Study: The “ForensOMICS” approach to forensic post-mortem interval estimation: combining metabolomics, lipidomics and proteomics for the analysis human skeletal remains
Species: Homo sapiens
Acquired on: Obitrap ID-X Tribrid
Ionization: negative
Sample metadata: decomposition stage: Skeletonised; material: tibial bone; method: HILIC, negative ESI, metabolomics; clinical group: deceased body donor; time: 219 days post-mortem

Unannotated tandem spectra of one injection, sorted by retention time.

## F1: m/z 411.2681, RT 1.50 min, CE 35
143.981, 79
321.968, 84
336.404, 85
351.661, 100
361.945, 79

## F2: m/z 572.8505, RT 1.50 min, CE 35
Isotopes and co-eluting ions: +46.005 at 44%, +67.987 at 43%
164.926, 73
184.140, 76
196.916, 77
239.741, 77
346.917, 76
431.213, 77
507.149, 78
526.334, 100

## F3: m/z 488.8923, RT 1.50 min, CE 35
68.995, 23
112.985, 100
190.872, 11
284.930, 19
347.336, 12
372.130, 11
407.165, 12

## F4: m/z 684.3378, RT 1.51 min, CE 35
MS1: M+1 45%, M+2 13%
85.874, 8
100.984, 6
112.985, 100
226.867, 6
271.190, 7
291.852, 6
310.047, 7
390.298, 7
434.018, 7
573.952, 6

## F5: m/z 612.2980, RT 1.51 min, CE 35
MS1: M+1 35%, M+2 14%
98.998, 11
112.985, 100
264.089, 13
496.534, 12

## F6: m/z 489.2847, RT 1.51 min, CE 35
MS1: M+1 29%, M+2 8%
68.995, 40
82.012, 3
91.970, 4
94.943, 3
112.985, 100
161.831, 3
322.312, 4
355.158, 4
421.849, 4
468.857, 4

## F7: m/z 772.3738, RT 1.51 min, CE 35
100.933, 59
105.886, 44
129.123, 54
147.190, 57
223.818, 75
261.974, 76
318.931, 80
339.351, 84
388.111, 100
489.879, 85
689.368, 85

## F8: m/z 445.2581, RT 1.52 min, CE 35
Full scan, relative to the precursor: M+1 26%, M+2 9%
68.995, 34
112.985, 100
173.405, 4

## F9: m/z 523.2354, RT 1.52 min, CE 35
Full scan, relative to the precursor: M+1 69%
112.985, 100
136.979, 85
190.816, 81
248.874, 69
357.789, 72
406.813, 78
451.322, 77
518.184, 91

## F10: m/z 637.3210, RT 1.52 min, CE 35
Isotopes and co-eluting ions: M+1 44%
112.985, 100
172.216, 24
200.955, 31
228.041, 29
261.747, 29
329.191, 25
336.036, 28
336.785, 25
371.337, 26

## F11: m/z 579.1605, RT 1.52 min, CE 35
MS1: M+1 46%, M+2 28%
77.112, 23
77.880, 24
96.070, 33
112.985, 100
189.010, 24
193.083, 27
193.988, 26
208.053, 27
237.166, 30
296.758, 30
386.783, 27
453.773, 28
565.581, 31
573.294, 30

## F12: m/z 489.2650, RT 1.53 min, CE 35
68.995, 34
112.985, 100
133.099, 6
194.906, 6
480.082, 6

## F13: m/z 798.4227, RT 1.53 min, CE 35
110.000, 56
118.986, 53
242.079, 73
271.339, 86
272.740, 77
278.759, 85
471.448, 100
500.061, 91
513.564, 87
642.086, 90

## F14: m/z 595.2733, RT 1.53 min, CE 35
112.985, 100
134.151, 58
161.925, 62
195.852, 74
313.717, 65
342.712, 62
501.451, 78
502.781, 71

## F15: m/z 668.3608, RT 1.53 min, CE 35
83.100, 78
183.863, 75
319.828, 96
361.094, 92
392.030, 80
421.323, 91
453.830, 80
457.554, 88
471.902, 91
496.914, 86
615.855, 100

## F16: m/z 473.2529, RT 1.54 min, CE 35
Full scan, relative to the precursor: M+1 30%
68.995, 35
112.985, 100
141.924, 7
373.909, 7
447.237, 7

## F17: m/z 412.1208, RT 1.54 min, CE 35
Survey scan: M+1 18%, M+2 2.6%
68.995, 41
112.985, 100
136.922, 8
153.025, 7
178.042, 8
186.841, 7

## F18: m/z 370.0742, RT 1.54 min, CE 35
64.950, 6
68.995, 50
96.071, 6
101.855, 6
112.985, 100
114.990, 6

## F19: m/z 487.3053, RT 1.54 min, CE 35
68.995, 50
104.856, 18
112.985, 100
154.944, 18
263.974, 21

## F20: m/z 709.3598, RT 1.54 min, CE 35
85.954, 63
111.878, 69
111.950, 75
112.986, 100
244.187, 69
278.080, 65
348.842, 70
358.360, 77
657.236, 71

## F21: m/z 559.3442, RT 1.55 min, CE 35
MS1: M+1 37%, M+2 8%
98.972, 19
112.985, 100
195.189, 23
197.233, 20
328.705, 22
330.397, 20
348.387, 24
365.131, 18
368.449, 19
438.870, 23

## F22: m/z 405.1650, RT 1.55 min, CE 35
108.146, 14
144.180, 13
158.055, 15
170.223, 14
257.128, 78
331.265, 100

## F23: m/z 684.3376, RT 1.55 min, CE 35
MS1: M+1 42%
86.035, 24
112.985, 100
122.872, 24
188.060, 27
200.066, 29
268.003, 27

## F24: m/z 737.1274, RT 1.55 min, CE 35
100.873, 18
110.080, 21
111.936, 18
137.023, 52
143.094, 25
197.931, 28
209.880, 26
226.952, 33
257.044, 100
273.167, 27
377.066, 48
451.288, 35
497.085, 60

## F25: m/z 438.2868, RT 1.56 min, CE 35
73.912, 78
73.962, 67
102.020, 61
112.985, 100
139.082, 65
198.130, 71
215.930, 81
233.898, 76

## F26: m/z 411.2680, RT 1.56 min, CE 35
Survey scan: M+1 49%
78.918, 100
112.985, 79
138.145, 62
159.040, 67
181.084, 69
271.958, 81
365.044, 71
372.963, 67

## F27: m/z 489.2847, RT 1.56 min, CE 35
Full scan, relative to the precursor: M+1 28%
68.995, 30
112.985, 100
192.892, 11
433.698, 11

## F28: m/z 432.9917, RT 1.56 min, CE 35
65.923, 37
235.770, 45
242.241, 44
389.003, 100
389.182, 51
432.992, 85

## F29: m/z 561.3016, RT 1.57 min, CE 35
83.907, 25
112.985, 100
116.997, 32
126.905, 24
163.842, 24
305.762, 33
410.353, 27
515.133, 25

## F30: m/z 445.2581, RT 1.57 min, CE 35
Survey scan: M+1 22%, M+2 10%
68.995, 25
112.985, 100
134.056, 5
411.225, 6
441.908, 5

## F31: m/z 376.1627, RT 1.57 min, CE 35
62.038, 36
112.985, 49
121.995, 40
237.950, 39
340.186, 100

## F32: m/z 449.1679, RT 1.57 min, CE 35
66.972, 41
93.089, 33
110.929, 36
112.985, 86
115.020, 46
170.987, 57
368.402, 40
431.202, 100
449.166, 98

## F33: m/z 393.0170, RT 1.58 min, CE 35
71.013, 100
102.049, 45
139.178, 46
151.158, 41
175.812, 37
179.136, 41
192.237, 37
239.917, 43

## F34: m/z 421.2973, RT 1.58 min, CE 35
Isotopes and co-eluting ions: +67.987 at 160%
75.034, 24
89.024, 95
94.870, 26
160.100, 29
232.195, 28
316.981, 100
336.987, 34
369.865, 29
406.489, 25

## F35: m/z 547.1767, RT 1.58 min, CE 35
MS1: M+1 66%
118.098, 27
160.892, 100
167.034, 28
244.300, 26
289.360, 32
529.166, 42

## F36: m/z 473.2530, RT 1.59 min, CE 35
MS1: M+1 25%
68.995, 34
112.985, 100
165.162, 11
216.277, 10
328.856, 12
389.774, 11
461.898, 10

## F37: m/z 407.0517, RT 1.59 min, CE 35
68.995, 22
77.927, 9
112.985, 65
163.039, 19
166.988, 12
210.979, 100
230.933, 10
356.188, 12

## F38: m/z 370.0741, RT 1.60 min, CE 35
68.995, 52
81.095, 6
112.985, 100
164.869, 5
221.069, 6
291.887, 7

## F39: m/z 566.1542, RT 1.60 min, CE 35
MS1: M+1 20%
131.070, 73
138.027, 75
314.218, 87
384.302, 87
385.787, 88
528.345, 87
530.164, 100

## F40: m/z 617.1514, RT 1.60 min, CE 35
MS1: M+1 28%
112.985, 100
158.988, 24
212.270, 23
257.044, 52
295.843, 25
317.783, 31
379.138, 27
383.117, 31
391.834, 25
451.105, 40
571.348, 24

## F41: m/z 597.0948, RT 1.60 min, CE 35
92.927, 100
121.162, 16
232.158, 18
271.005, 19
369.370, 18
569.661, 19

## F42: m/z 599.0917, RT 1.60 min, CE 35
94.924, 100
120.999, 21
260.834, 22
447.339, 22
504.975, 24
522.325, 25
558.453, 25
586.483, 24

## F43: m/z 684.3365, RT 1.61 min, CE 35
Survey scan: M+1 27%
112.985, 100
129.002, 21
149.956, 18
286.813, 18
453.264, 18

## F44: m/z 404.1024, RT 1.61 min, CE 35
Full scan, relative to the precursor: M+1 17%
71.915, 70
111.923, 78
114.014, 97
117.960, 83
176.100, 96
255.323, 78
321.358, 85
385.941, 100

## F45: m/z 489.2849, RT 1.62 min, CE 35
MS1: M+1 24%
68.995, 31
112.985, 100
190.790, 4
231.734, 5
247.123, 5
279.007, 5
296.905, 4
306.785, 4
386.656, 5
474.962, 5

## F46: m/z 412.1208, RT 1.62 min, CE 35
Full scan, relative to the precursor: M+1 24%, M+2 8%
68.995, 36
89.889, 4
111.022, 5
112.985, 86
113.988, 9
118.992, 16
146.142, 5
168.988, 94
176.922, 6
218.985, 32
301.070, 5
333.149, 13
368.975, 100
385.135, 5

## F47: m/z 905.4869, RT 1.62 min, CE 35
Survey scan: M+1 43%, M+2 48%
106.894, 7
107.994, 6
119.122, 7
148.109, 9
159.084, 9
162.837, 9
173.148, 9
265.146, 10
608.376, 21
763.699, 11
869.511, 100

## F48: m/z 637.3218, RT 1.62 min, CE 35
112.985, 100
116.086, 20
119.956, 21
142.127, 20
342.080, 19
418.055, 20

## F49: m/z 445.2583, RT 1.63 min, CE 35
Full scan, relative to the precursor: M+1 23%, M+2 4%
68.995, 38
112.985, 100
113.988, 6

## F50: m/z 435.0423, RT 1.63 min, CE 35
92.927, 100
97.130, 29
112.985, 49
145.888, 30
236.994, 31
342.999, 26

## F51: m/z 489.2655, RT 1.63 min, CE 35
68.995, 25
85.897, 2
112.985, 100
146.982, 3
369.088, 3
371.806, 3
394.025, 3
475.423, 4

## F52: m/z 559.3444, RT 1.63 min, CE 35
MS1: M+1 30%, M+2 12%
112.985, 100
117.140, 5
199.815, 5
270.778, 4
480.256, 5

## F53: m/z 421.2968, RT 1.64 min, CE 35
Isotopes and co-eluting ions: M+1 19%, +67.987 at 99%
68.995, 6
69.882, 4
84.046, 4
88.042, 4
89.024, 100
112.985, 13
266.743, 4
266.984, 8
303.319, 4
309.363, 4
316.981, 36
326.140, 4
336.987, 10

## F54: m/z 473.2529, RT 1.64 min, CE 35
68.995, 31
91.885, 9
96.111, 9
112.985, 100
174.219, 9
268.293, 8
350.025, 9

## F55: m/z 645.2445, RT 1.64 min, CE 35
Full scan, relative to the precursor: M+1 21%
118.992, 14
235.904, 13
262.049, 15
268.982, 100
312.971, 22
385.887, 13

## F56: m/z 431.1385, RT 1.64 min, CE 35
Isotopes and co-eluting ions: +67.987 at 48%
89.024, 100
112.985, 34
161.045, 17
208.931, 14
227.833, 16
383.411, 15
385.274, 23

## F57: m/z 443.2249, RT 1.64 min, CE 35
68.995, 22
75.059, 7
110.975, 9
112.985, 100
126.145, 7
440.354, 7

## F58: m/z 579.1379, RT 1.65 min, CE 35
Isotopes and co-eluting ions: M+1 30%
112.985, 27
121.029, 23
149.024, 64
163.864, 6
210.764, 6
262.050, 100
280.060, 37
298.070, 25
378.037, 6
412.080, 15
429.107, 8
430.091, 24
554.394, 6
579.140, 48

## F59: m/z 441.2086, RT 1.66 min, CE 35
68.995, 32
82.090, 12
102.861, 10
103.031, 14
112.985, 100
316.981, 19

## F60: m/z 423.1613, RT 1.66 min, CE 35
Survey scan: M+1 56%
68.995, 29
88.033, 10
89.024, 21
112.985, 100
226.974, 25
261.953, 11

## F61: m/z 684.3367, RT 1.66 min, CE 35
110.141, 30
112.985, 100
125.036, 25
133.076, 29
173.843, 27
181.125, 30
368.972, 30

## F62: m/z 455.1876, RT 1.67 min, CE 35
68.995, 10
103.849, 4
112.930, 5
112.985, 100
143.034, 5
226.258, 5
252.765, 5
289.053, 11
297.970, 5
391.232, 16
409.244, 6

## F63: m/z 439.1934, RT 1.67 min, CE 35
67.048, 11
68.995, 12
96.959, 100
112.985, 70
144.928, 11
153.943, 11
239.754, 12
296.224, 11
341.232, 12
403.094, 28

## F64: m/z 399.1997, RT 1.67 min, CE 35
112.985, 100
232.025, 95
242.967, 94

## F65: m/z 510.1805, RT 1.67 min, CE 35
89.811, 16
90.227, 15
94.121, 15
146.536, 16
173.402, 100
173.412, 56
174.718, 18
203.503, 18
286.663, 18

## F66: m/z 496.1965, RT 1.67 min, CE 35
87.935, 33
112.985, 51
114.993, 39
240.848, 34
244.294, 34
262.050, 71
280.060, 100
311.221, 55
443.413, 38

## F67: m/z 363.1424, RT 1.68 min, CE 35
61.988, 2
118.992, 38
168.988, 86
318.978, 100

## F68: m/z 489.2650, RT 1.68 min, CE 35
68.995, 20
100.933, 22
108.045, 23
112.985, 57
115.921, 12
152.034, 100
153.038, 33
158.975, 17
192.066, 19
193.069, 11
245.733, 10
281.064, 10
293.267, 9
322.126, 12

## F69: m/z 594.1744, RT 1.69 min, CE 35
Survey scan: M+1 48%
121.029, 21
142.918, 12
152.034, 14
209.060, 15
227.070, 17
255.066, 13
262.050, 48
267.102, 17
280.059, 15
313.107, 100
368.975, 22
461.792, 11
531.195, 20
594.176, 75

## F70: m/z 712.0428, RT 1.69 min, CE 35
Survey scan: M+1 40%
84.047, 8
101.123, 10
111.844, 8
168.990, 25
218.986, 10
269.094, 9
298.072, 26
356.698, 9
365.447, 9
368.978, 100
373.803, 9
412.966, 10
609.021, 9
642.288, 11

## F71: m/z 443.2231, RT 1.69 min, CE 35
112.027, 52
112.985, 100
147.035, 55
340.826, 53
371.002, 56
424.343, 52
440.102, 50

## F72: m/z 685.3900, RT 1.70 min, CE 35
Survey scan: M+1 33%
101.963, 10
158.975, 8
206.089, 9
214.942, 10
262.048, 9
283.109, 31
424.254, 58
438.270, 20
553.243, 10
667.119, 9
667.381, 25
685.391, 100

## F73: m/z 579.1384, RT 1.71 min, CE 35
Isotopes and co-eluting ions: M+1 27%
121.029, 15
146.024, 17
148.040, 11
149.024, 64
152.035, 16
262.050, 100
280.060, 71
298.070, 36
324.995, 10
399.048, 12
430.090, 23
488.181, 13
516.174, 22
579.139, 45

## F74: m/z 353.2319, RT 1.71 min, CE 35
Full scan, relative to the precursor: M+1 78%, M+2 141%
61.988, 28
123.897, 24
127.135, 22
157.923, 22
177.822, 20
270.921, 26
302.172, 24
306.942, 31
322.107, 24
353.231, 100

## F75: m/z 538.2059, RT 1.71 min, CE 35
87.871, 72
136.133, 78
158.975, 69
182.908, 75
280.060, 81
340.117, 100
403.119, 81

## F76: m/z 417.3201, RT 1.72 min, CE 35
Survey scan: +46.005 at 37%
94.885, 4
100.933, 4
209.081, 5
236.105, 5
341.687, 4
399.309, 7
415.303, 5
417.320, 100

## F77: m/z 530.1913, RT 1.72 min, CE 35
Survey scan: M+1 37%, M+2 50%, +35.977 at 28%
80.030, 18
108.045, 14
150.056, 34
152.034, 43
194.045, 77
375.455, 14
436.292, 16
488.180, 34
530.192, 100

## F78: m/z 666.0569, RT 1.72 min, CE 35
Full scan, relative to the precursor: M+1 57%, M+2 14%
111.867, 85
278.262, 92
311.095, 86
313.241, 82
392.443, 92
638.060, 100
649.431, 94

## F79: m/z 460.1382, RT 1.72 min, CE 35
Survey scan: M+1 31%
85.092, 22
100.933, 44
135.994, 28
209.131, 27
262.049, 44
280.060, 42
310.106, 60
341.094, 31
385.083, 37
416.146, 29
442.129, 31
443.279, 26
460.138, 100

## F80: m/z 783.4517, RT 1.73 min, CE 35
90.968, 9
133.162, 9
147.853, 11
176.847, 11
260.879, 13
264.904, 13
274.237, 13
306.051, 14
313.185, 14
325.736, 14
351.786, 13
516.104, 17
666.414, 15
783.452, 100

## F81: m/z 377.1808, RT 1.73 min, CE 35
66.099, 22
74.026, 20
96.942, 56
148.040, 73
149.043, 31
217.811, 21
230.831, 20
279.232, 31
281.063, 51
313.107, 21
331.137, 27
358.427, 22
358.991, 22
377.181, 100

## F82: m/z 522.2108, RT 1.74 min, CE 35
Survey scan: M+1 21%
97.013, 7
98.975, 5
108.068, 5
125.036, 5
146.024, 44
149.024, 6
149.860, 5
262.050, 33
280.060, 100
332.321, 5
340.117, 33
372.181, 7
439.671, 5
522.213, 6

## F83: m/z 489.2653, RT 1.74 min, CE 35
108.045, 31
112.985, 27
115.920, 14
131.960, 11
143.143, 11
152.034, 100
153.038, 40
158.975, 18
192.065, 18
262.049, 16
280.061, 24
281.063, 23
322.125, 16
461.326, 12

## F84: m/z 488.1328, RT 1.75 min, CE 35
108.045, 23
112.985, 3
121.044, 3
152.035, 100
158.975, 4
174.055, 6
192.066, 19
252.065, 6
262.050, 11
280.061, 33
321.123, 14
335.138, 4
384.087, 4
428.077, 10

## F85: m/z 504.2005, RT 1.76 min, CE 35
84.042, 13
112.985, 16
148.039, 38
158.974, 22
168.804, 13
262.050, 30
280.060, 23
294.679, 13
386.102, 21
444.143, 100
466.479, 12
486.189, 13
489.765, 12
504.201, 49

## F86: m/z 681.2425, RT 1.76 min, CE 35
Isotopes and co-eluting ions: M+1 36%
262.049, 100
277.183, 2
280.060, 24
297.149, 3
311.166, 5
322.106, 35
340.117, 98

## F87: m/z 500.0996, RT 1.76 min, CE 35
86.877, 8
100.933, 77
115.920, 50
158.975, 100
173.815, 9
175.149, 10
261.089, 9
262.050, 76
279.086, 8
311.167, 9
322.107, 20
322.353, 9
340.118, 61
422.132, 9

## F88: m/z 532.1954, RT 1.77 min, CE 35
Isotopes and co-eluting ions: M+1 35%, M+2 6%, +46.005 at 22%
146.024, 7
148.039, 5
158.975, 6
252.066, 8
262.050, 35
278.045, 16
280.060, 100
290.044, 5
340.118, 12
366.077, 5
384.086, 8
394.071, 9
412.081, 56
472.138, 15

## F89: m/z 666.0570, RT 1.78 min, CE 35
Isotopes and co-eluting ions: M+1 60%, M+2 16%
102.900, 39
129.846, 34
189.005, 34
195.207, 33
262.050, 61
278.173, 32
280.060, 49
297.153, 38
311.168, 100
325.792, 32
340.118, 35
379.339, 37
403.921, 32
468.556, 36

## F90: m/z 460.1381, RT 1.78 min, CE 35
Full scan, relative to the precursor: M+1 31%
100.933, 28
158.974, 30
207.973, 23
262.049, 39
275.966, 24
280.060, 28
310.108, 63
313.695, 26
315.693, 27
414.135, 26
442.128, 27
460.138, 100

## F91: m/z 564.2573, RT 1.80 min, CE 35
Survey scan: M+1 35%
86.990, 4
186.024, 3
262.049, 16
265.146, 5
280.060, 22
291.051, 4
305.012, 4
311.166, 6
324.304, 4
358.106, 5
444.144, 17
503.672, 4
504.201, 100
564.257, 4
